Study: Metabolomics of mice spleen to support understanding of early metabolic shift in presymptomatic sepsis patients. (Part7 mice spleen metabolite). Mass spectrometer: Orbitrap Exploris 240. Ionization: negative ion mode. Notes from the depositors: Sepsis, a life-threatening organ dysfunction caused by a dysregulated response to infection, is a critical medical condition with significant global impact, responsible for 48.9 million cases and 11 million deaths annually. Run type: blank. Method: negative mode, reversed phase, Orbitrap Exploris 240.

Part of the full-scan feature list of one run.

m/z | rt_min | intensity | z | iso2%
293.179 | 14.29 | 3.0e4 | - | -
187.873 | 14.29 | 2.8e4 | - | -
582.881 | 14.30 | 3.7e4 | - | -
186.888 | 14.30 | 3.1e4 | - | -
236.920 | 14.30 | 3.1e4 | - | -
541.824 | 14.30 | 2.6e4 | - | -
617.768 | 14.31 | 3.4e4 | - | -
126.905 | 14.31 | 3.1e4 | - | -
274.960 | 14.33 | 3.6e4 | - | -
322.890 | 14.33 | 3.2e4 | - | -
261.881 | 14.33 | 3.1e4 | - | -
141.936 | 14.33 | 2.8e4 | - | -
265.148 | 14.34 | 4.5e4 | - | -
404.161 | 14.35 | 6.3e4 | - | -
426.172 | 14.35 | 5.7e4 | - | -
403.166 | 14.35 | 4.6e4 | - | -
426.829 | 14.35 | 4.5e4 | - | -
251.915 | 14.35 | 4.5e4 | - | -
672.780 | 14.35 | 4.4e4 | - | -
302.874 | 14.35 | 4.3e4 | - | -
451.188 | 14.35 | 3.6e4 | - | -
398.887 | 14.35 | 3.5e4 | - | -
176.875 | 14.35 | 3.3e4 | - | -
143.914 | 14.35 | 3.1e4 | - | -
544.819 | 14.36 | 4.1e4 | - | -
501.859 | 14.36 | 4.0e4 | - | -
172.894 | 14.36 | 3.0e4 | - | -
297.925 | 14.37 | 4.7e4 | - | -
159.887 | 14.37 | 3.8e4 | - | -
189.940 | 14.37 | 3.4e4 | - | -
414.195 | 14.38 | 4.7e4 | - | -
461.216 | 14.38 | 4.3e4 | - | -
503.155 | 14.38 | 4.3e4 | - | -
384.874 | 14.38 | 3.7e4 | - | -
619.767 | 14.38 | 3.6e4 | - | -
162.933 | 14.38 | 3.4e4 | - | -
130.984 | 14.38 | 3.3e4 | - | -
591.762 | 14.38 | 2.9e4 | - | -
473.191 | 14.39 | 7.0e4 | - | -
575.126 | 14.39 | 5.4e4 | - | -
227.901 | 14.39 | 5.2e4 | - | -
203.074 | 14.39 | 3.4e4 | - | -
266.896 | 14.39 | 3.3e4 | - | -
100.936 | 14.39 | 3.2e4 | - | -
470.198 | 14.40 | 9.7e4 | - | -
445.239 | 14.40 | 6.2e4 | - | -
188.888 | 14.40 | 4.9e4 | - | -
489.826 | 14.40 | 4.2e4 | - | -
147.939 | 14.40 | 3.6e4 | - | -
477.141 | 14.40 | 3.6e4 | - | -
278.890 | 14.40 | 3.4e4 | - | -
538.826 | 14.40 | 3.3e4 | - | -
388.890 | 14.40 | 2.7e4 | - | -
444.106 | 14.41 | 8.9e4 | - | -
633.167 | 14.41 | 6.0e4 | - | -
223.951 | 14.41 | 4.3e4 | - | -
319.890 | 14.41 | 4.1e4 | - | -
166.994 | 14.41 | 3.6e4 | - | -
428.187 | 14.41 | 3.5e4 | - | -
553.876 | 14.41 | 3.3e4 | - | -
455.787 | 14.41 | 3.2e4 | - | -
410.198 | 14.42 | 5.5e4 | - | -
175.962 | 14.42 | 5.5e4 | - | -
465.166 | 14.42 | 5.0e4 | - | -
156.895 | 14.42 | 4.4e4 | - | -
442.152 | 14.42 | 4.1e4 | - | -
501.155 | 14.42 | 4.0e4 | - | -
617.768 | 14.42 | 3.5e4 | - | -
591.120 | 14.42 | 3.5e4 | - | -
184.890 | 14.42 | 3.4e4 | - | -
404.954 | 14.42 | 3.4e4 | - | -
344.864 | 14.42 | 3.2e4 | - | -
538.186 | 14.42 | 3.1e4 | - | -
176.949 | 14.42 | 3.1e4 | - | -
542.180 | 14.42 | 2.8e4 | - | -
446.103 | 14.44 | 8.5e4 | - | -
466.161 | 14.44 | 8.0e4 | - | -
440.156 | 14.44 | 6.8e4 | - | -
712.459 | 14.44 | 6.6e4 | - | -
131.944 | 14.44 | 5.6e4 | - | -
452.181 | 14.44 | 5.2e4 | - | -
304.915 | 14.44 | 5.1e4 | - | -
114.949 | 14.44 | 4.3e4 | - | -
498.139 | 14.44 | 3.9e4 | - | -
195.855 | 14.44 | 3.4e4 | - | -
135.895 | 14.44 | 3.2e4 | - | -
561.865 | 14.44 | 3.1e4 | - | -
463.889 | 14.44 | 3.0e4 | - | -
167.924 | 14.44 | 3.0e4 | - | -
487.170 | 14.45 | 7.1e4 | - | -
132.923 | 14.45 | 4.6e4 | - | -
327.906 | 14.45 | 4.3e4 | - | -
236.920 | 14.45 | 3.6e4 | - | -
407.879 | 14.45 | 3.2e4 | - | -
224.909 | 14.46 | 4.0e4 | - | -
199.887 | 14.46 | 3.9e4 | - | -
117.000 | 14.46 | 3.8e4 | - | -
318.798 | 14.46 | 3.6e4 | - | -
274.960 | 14.47 | 3.7e4 | - | -
248.922 | 14.47 | 3.4e4 | - | -
